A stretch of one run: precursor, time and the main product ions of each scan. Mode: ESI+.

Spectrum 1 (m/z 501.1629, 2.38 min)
strong (>30%): 501.1565
medium (5-30%): 143.0706 283.1529 303.0358 303.1218 317.0832 329.0554 345.0254 418.0231 463.9930

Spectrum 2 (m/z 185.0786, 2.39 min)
strong (>30%): 185.0809
medium (5-30%): 116.9703 153.0575 155.0281 163.1108

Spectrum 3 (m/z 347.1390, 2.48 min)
strong (>30%): 185.0770
medium (5-30%): 133.0825 176.9700 186.0836 198.0886 211.0784 214.1115 251.0321 267.0251 287.0989 290.0019 300.2054 304.0540 311.1349 314.9253 327.2506 328.2031 345.2216
weak (<5%): 345.1363

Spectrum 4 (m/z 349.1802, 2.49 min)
strong (>30%): 349.1788
medium (5-30%): 123.0525 138.1330 185.0821 186.0874 209.1137 218.0781 235.0665 265.0981 272.0406
weak (<5%): 233.1576 321.1506

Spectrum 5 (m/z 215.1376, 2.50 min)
strong (>30%): 215.1354
medium (5-30%): 155.1023 170.0831 179.0737 198.1918
weak (<5%): 139.0754

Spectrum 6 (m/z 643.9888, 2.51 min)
strong (>30%): 251.1269 283.1523 337.9991 379.1086 425.1363 433.2304 576.3836
medium (5-30%): 194.1203

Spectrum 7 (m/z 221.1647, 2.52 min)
strong (>30%): 201.0407 221.1674
medium (5-30%): 198.9535 211.0300

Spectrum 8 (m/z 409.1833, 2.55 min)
strong (>30%): 409.1879
medium (5-30%): 159.1120 183.0665 268.0976 278.1721 288.0190 290.1554 405.3320 407.0494

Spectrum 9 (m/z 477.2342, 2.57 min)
strong (>30%): 477.2298
medium (5-30%): 133.0489 159.1141 174.9754 241.0005 243.0274 244.1023 276.9061 296.1765 431.8634

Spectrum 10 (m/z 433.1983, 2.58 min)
strong (>30%): 129.0634 163.0417 221.0813 241.9742 249.1116 253.0686 303.0818 304.0907 375.1226 375.2586 389.0722 411.0285 414.9963 431.3517

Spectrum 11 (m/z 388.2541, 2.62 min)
strong (>30%): 178.1203 207.1403 208.1394 371.2281 388.2493
medium (5-30%): 127.0375 158.0856 205.0876 207.1839 209.1543 228.1660 265.1614 277.1093 282.1317 297.0982 305.1315 325.9720 360.2368 366.7039 367.9714 370.8854 374.2052

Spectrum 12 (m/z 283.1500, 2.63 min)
strong (>30%): 283.1508
medium (5-30%): 97.0689 103.0551 110.1043 163.1416 238.8580 265.1311 267.1063
weak (<5%): 197.0877

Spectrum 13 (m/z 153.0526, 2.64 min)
strong (>30%): 153.0539
medium (5-30%): 93.0323 134.0115 134.9354
weak (<5%): 125.0539

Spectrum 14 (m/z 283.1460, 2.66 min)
strong (>30%): 165.0091 177.1205 179.0690 181.0822 219.1438 241.9247 265.2200 269.0523 281.1373
medium (5-30%): 125.0278 265.1416

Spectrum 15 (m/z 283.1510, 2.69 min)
strong (>30%): 283.1491
medium (5-30%): 100.1117 107.0900 177.0017 177.1106 182.1140 189.0975 261.0512 265.1201 265.1431 277.1308 281.1345

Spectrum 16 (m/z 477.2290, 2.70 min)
strong (>30%): 477.2337
medium (5-30%): 151.0823 181.1330 213.0757 458.2618
weak (<5%): 293.1303 415.1342 433.0877

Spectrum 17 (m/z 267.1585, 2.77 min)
strong (>30%): 267.1557
medium (5-30%): 145.0816 181.0788 207.0736 223.1313 243.9299 249.1441 265.1465
weak (<5%): 155.0614 179.1027 180.9489 208.1047 231.1198 264.8701

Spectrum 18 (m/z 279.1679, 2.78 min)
strong (>30%): 120.0793 136.0622 166.0878 279.1694
medium (5-30%): 103.0460 107.0444 148.0618 167.0693 173.0941 184.0696 201.1178 207.1107 215.1061 240.0516 262.1483 272.9534 276.9850
weak (<5%): 86.0940

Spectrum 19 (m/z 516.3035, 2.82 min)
strong (>30%): 499.2688 500.2786 516.3067
medium (5-30%): 187.0871 210.0951 230.1323 249.0760 261.1288 268.9768 269.0038 296.0261 297.1226 299.0739 325.0663 339.3684 349.1743 400.2687 431.0972 464.0246 468.7117 475.0800 514.1711

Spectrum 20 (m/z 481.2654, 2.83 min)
strong (>30%): 481.2624
medium (5-30%): 137.0659 230.1607 258.0381 281.0941 297.1411 309.1739 311.1487 315.1247 321.1737 322.1392 331.2252 342.1508 401.2648 415.0244 441.2914 443.0869 455.0284 462.2933 463.1856 478.1507 479.3104

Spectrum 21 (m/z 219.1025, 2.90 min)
strong (>30%): 219.1049
medium (5-30%): 97.0656 121.0654 155.1009 158.0654 163.0759 174.0706 187.0733 199.0994 200.9959 201.1191

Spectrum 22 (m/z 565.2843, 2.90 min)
strong (>30%): 565.2861
medium (5-30%): 221.0915 411.1351 499.2102 563.1332
weak (<5%): 253.0721 327.1825 338.1378 363.0161 390.8039 562.3326

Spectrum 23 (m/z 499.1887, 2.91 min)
strong (>30%): 499.1920
medium (5-30%): 167.0687 181.0522 185.0790 188.9288 281.0152 305.1563 339.1335 344.1027 362.0604 413.2539 441.2074 497.1306
weak (<5%): 497.0853

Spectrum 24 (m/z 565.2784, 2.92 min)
strong (>30%): 563.1387 565.2827
medium (5-30%): 167.0739 177.1074 249.1336 265.1435 279.1165 311.1805 343.0920 353.1038 411.2121 434.1030
weak (<5%): 269.1506 365.0711 366.0887 367.0868 411.7637 548.2095 551.1253 551.8993

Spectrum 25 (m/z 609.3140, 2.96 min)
strong (>30%): 609.3162
medium (5-30%): 265.1127 266.1185 293.9987 321.1392 346.0679 385.1507 391.0136 443.1979 522.8821 531.1152 569.3024 581.1265 607.2470 607.3531
weak (<5%): 445.1752

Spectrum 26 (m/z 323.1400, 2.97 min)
strong (>30%): 323.1436
medium (5-30%): 97.0626 121.0359 156.0683 191.0880 209.0165 221.1198

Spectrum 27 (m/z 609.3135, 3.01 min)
strong (>30%): 609.3072
medium (5-30%): 220.0332 229.0325 241.0791 247.0970 252.0990 269.0548 302.1414 307.1587 326.9659 331.1512 344.0870 352.1715 373.1297 385.0995 467.0929 489.5918 557.1670
weak (<5%): 175.0788 181.0464 333.9642 606.2520

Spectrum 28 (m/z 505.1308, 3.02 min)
strong (>30%): 505.1366
medium (5-30%): 162.0266 164.0756 237.0070 255.0617 281.0146 285.0908 311.1322 405.1150 417.3078 449.1754
weak (<5%): 275.1086 280.0897 325.0901 407.1987 492.3752

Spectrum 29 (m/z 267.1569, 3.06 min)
strong (>30%): 267.1564
medium (5-30%): 249.1111 250.1196
weak (<5%): 97.0324 120.0465 127.0724 159.0806 168.0160 171.0806 187.0703 191.1081 196.9818 199.0766 204.0861 209.1195 216.0898 216.9627 219.0888 221.1112 231.1631 239.1472 249.1494

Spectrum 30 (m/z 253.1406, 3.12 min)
strong (>30%): 253.1439
medium (5-30%): 155.1070 173.0589 207.0980 212.9398 229.9995 237.1323

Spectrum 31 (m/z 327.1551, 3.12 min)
strong (>30%): 137.0561 163.0770 295.1344 327.1570
medium (5-30%): 95.0521 133.0625 151.0780 157.0654 164.0769 165.1329 188.0872 207.0800 247.0875 267.1595 279.0897 281.1320 285.2746 291.1040 293.2153 307.0770 325.1682 325.2047

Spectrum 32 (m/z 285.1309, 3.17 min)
strong (>30%): 285.1340
medium (5-30%): 109.0639 135.1163 140.0670 176.9686 215.0681 215.1999 283.1171

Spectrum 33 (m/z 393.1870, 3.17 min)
strong (>30%): 393.1924
medium (5-30%): 149.0280 168.0713 203.0477 235.0542 239.0931 276.0994 279.0003 281.0569 336.1779 338.1811
weak (<5%): 337.0683 391.1751 391.2783

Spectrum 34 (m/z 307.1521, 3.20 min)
strong (>30%): 305.1366 307.1548
medium (5-30%): 113.0582 165.1272 167.0388 172.0110 219.0212 227.9670 243.1320 267.1227 271.0445

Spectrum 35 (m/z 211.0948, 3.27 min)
strong (>30%): 109.0950 120.0921 133.0987 136.1209 168.0847 175.1526 194.0843 195.1217

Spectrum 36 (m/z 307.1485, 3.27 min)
strong (>30%): 193.8288 209.0700 211.0716 213.0273 251.1791 261.9593

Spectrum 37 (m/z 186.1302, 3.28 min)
strong (>30%): 163.1140 181.1306 186.1324
medium (5-30%): 93.0301 95.0142 109.0995 124.9685 125.0351 127.0897 146.9633 153.0956 162.1044 167.0737 183.1310
weak (<5%): 181.9477

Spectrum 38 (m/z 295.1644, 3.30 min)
strong (>30%): 277.1597 295.1621
medium (5-30%): 121.0395 161.0047 176.1046 237.0611 248.9979 263.0866 276.0827 278.1585

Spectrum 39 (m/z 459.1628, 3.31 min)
strong (>30%): 263.1602 459.1666
medium (5-30%): 181.0591 189.0954 217.0495 237.0790 268.1122 273.0733 307.1539 335.1233 354.8352 372.9463 388.1077 401.2395 402.2674 405.2259 422.2728 438.2318 442.2263 449.1075 457.1418 457.1772

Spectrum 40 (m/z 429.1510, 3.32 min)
strong (>30%): 429.1478
medium (5-30%): 117.0926 143.0929 227.0780 232.0688 233.0721 234.0702 246.9514 273.1114 296.1444 311.0880 339.1823 341.1562 348.0766 353.1599 384.2414 418.8589 427.2722 427.3316
weak (<5%): 387.2280

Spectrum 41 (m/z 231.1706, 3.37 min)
strong (>30%): 127.0703 185.0231 231.1740
medium (5-30%): 93.0334 131.0869 185.1683 213.1641 215.0943

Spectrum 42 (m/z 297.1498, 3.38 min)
strong (>30%): 133.0676 177.0906 239.2335 257.2479 279.1392 297.1518
medium (5-30%): 107.0529 132.0933 166.0247 175.0826 182.0881 189.0675 191.1183 212.1399 223.1093 225.0926 238.1011 245.1610 262.1302 278.1436 280.1403 295.1392

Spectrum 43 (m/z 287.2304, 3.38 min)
strong (>30%): 184.1692 287.2285
medium (5-30%): 219.1029 235.1700 255.1040

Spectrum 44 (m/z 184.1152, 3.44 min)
strong (>30%): 161.0957 184.1160
medium (5-30%): 81.0731 85.0272 113.9628 130.0725 141.9603 143.0882 156.1355 159.9684 160.9738 162.0948 163.1126 179.1094 179.9574

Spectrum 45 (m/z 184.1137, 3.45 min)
strong (>30%): 161.0982 184.1155
medium (5-30%): 84.9569 98.9727 120.0414 145.1040 149.9855 154.0679 162.1025 163.1135 167.0657 179.1041 180.1140 181.1149
weak (<5%): 143.0846 165.0892

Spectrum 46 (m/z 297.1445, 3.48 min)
strong (>30%): 99.0796 113.9587 131.9760 141.0569 161.0706 237.0958 257.2461 275.2694 277.1547 279.1386 295.1660
medium (5-30%): 95.0843 177.0832 193.1203 219.0778 223.0723 235.1354 239.2263 260.2029 279.2316 280.1428 280.1960

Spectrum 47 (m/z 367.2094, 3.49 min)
strong (>30%): 102.0541 141.0734 150.0594 165.0835 251.1177 267.1748 289.0620 293.1401 309.1476 331.1932 365.2305
medium (5-30%): 290.1540 349.2034 365.6892

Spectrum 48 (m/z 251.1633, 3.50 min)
strong (>30%): 251.1601
medium (5-30%): 151.9835 247.0862
weak (<5%): 190.8514 233.1146 249.1410

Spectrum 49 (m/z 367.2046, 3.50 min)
strong (>30%): 251.1285 367.2092
medium (5-30%): 137.0594 161.0933 167.1011 181.0498 195.1042 204.1104 220.1336 224.0912 233.0463 237.0623 252.1198 255.0989 266.1394 272.0735 292.1492 306.1115 309.1671 348.2005 363.2725 365.1907

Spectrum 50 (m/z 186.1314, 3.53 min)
strong (>30%): 163.1139
medium (5-30%): 93.0643 111.0452 127.0799 127.1122 145.1053 146.1045 153.0228 162.1015 164.1127 181.1262 181.9807 182.1341
weak (<5%): 127.1547 140.9899

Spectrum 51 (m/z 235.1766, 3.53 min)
strong (>30%): 235.1803
medium (5-30%): 86.0949 140.0020 177.0172 209.0742 213.0738 229.9859
weak (<5%): 177.0553

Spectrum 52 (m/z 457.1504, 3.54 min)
strong (>30%): 87.0421 231.0517 395.1671 454.2854 457.1461
medium (5-30%): 103.0384 169.0852 176.9771 197.0915 215.0939 306.1593 312.9645 313.0601 331.2176 342.2452 345.2323 359.0920 387.2131 391.1786 427.1689 437.2822 442.0743

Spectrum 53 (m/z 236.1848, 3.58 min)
strong (>30%): 213.9384

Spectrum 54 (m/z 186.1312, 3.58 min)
strong (>30%): 145.1065 163.1183 186.1294
medium (5-30%): 93.0364 95.0164 108.0470 127.0912 127.1129 144.9996 181.1293 182.1251

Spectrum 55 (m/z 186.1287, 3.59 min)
strong (>30%): 163.1136 186.1288
medium (5-30%): 75.0270 111.0127 115.0891 121.0643 127.0889 145.1052 163.1402 164.1192 181.1225 182.1294
weak (<5%): 81.0543 99.0593 127.0723 151.1107 177.0228 180.0175

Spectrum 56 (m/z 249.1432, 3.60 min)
strong (>30%): 249.1471
medium (5-30%): 84.0439 145.0982 164.1193 230.8922
weak (<5%): 211.0007

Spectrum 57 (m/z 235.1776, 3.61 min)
strong (>30%): 86.0826 86.0972 118.0044 132.0975
medium (5-30%): 151.0158 191.0814 207.0434 211.9424 217.1203 229.9971

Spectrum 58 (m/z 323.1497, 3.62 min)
strong (>30%): 323.1452
medium (5-30%): 175.0066 176.1086 205.7954 215.0390 230.1231 243.0426 247.1150 253.9785 259.1469 263.1836 263.2189
weak (<5%): 203.1381 203.2484

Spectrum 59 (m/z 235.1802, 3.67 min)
strong (>30%): 235.1812
medium (5-30%): 179.0691

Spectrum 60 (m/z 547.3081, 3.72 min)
strong (>30%): 167.0867 256.1698
medium (5-30%): 165.0670 168.0837 257.1741
weak (<5%): 101.0585 165.0901 166.0769 238.9963 242.0885 290.9917 305.9754 314.0988 319.1805 332.1487 373.1465 402.1514 415.1907 415.2565 503.2543

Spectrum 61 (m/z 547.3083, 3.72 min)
strong (>30%): 167.0864 256.1703 257.1698
medium (5-30%): 110.0305 168.0904 184.9471 258.1664 266.9411 358.1361 403.2022 509.2019 524.0696 527.0001
weak (<5%): 110.0676 239.1446 283.0742 299.0489 313.2048 327.1370 381.1066 406.1827 547.3063

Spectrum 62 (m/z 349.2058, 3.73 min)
strong (>30%): 167.0826 175.1004 176.1356 186.9952 205.0655 232.1218 266.0559 267.1493 330.1972 347.1841
medium (5-30%): 134.9988 140.9142 142.8746 329.2563 334.0658

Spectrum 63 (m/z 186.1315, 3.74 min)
strong (>30%): 163.1146 186.1298
medium (5-30%): 85.1018 101.0430 145.1038 149.9772 162.0011 181.1308
weak (<5%): 135.0854

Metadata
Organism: Homo sapiens
Instrument: maXis
Preparation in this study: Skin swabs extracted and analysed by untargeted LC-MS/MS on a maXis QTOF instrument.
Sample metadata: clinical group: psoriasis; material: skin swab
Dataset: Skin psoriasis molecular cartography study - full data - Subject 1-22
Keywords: Skin, Psoriasis
MassIVE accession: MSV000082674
